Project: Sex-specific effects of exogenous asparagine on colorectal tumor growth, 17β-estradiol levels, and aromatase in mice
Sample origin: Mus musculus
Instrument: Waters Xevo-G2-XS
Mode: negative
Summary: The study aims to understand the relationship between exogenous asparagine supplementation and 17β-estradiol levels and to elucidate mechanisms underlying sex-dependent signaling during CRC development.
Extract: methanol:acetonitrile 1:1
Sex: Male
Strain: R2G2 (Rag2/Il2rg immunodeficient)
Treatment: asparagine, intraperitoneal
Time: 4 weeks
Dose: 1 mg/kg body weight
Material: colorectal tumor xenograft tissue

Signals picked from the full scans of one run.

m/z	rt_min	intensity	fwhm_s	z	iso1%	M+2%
278.989	1.19	1.1e3	9	-	-	-
964.520	1.19	1.1e3	21	-	-	-
961.743	1.19	1.5e3	24	-	-	-
765.521	1.19	1.5e3	3	-	-	-
161.043	1.19	1.2e3	13	-	-	-
647.615	1.19	1.1e3	15	-	-	-
243.196	1.20	2.3e3	2	-	-	-
789.511	1.20	1.8e3	8	-	-	-
279.996	1.20	1.7e3	2	-	-	-
984.738	1.20	1.6e3	18	1	75	-
1007.781	1.20	1.6e3	22	-	-	-
1003.683	1.20	1.5e3	18	-	-	-
952.731	1.20	1.4e3	12	1	77	-
902.605	1.20	1.3e3	4	-	-	-
601.316	1.20	1.1e3	9	-	-	-
768.516	1.20	5.3e3	18	-	-	-
904.614	1.20	4.4e3	22	-	-	-
988.765	1.20	2.7e3	22	-	-	-
239.164	1.20	2.5e3	7	-	-	-
371.166	1.20	2.1e3	10	-	-	-
755.536	1.20	1.7e3	14	-	-	-
893.571	1.20	1.4e3	18	1	62	-
714.501	1.20	1.3e3	21	-	-	-
310.173	1.20	1.2e3	28	-	-	-
742.510	1.21	6.9e3	4	-	-	-
729.526	1.21	3.4e3	20	-	-	-
285.203	1.21	2.9e3	7	-	-	-
986.751	1.21	2.1e3	20	1	63	-
418.241	1.21	1.3e3	17	-	-	-
791.515	1.21	1.2e3	4	-	-	-
265.147	1.22	4.5e3	59	-	-	-
127.038	1.22	4.2e3	12	-	-	-
185.116	1.22	3.3e3	17	-	-	-
766.517	1.22	2.3e3	2	-	-	-
730.538	1.22	2.0e3	9	-	-	-
907.633	1.22	1.8e3	28	-	-	-
786.512	1.22	1.7e3	3	-	-	-
965.771	1.22	1.6e3	19	-	-	-
357.152	1.22	3.2e3	14	1	25	-
938.753	1.22	2.8e3	26	-	-	-
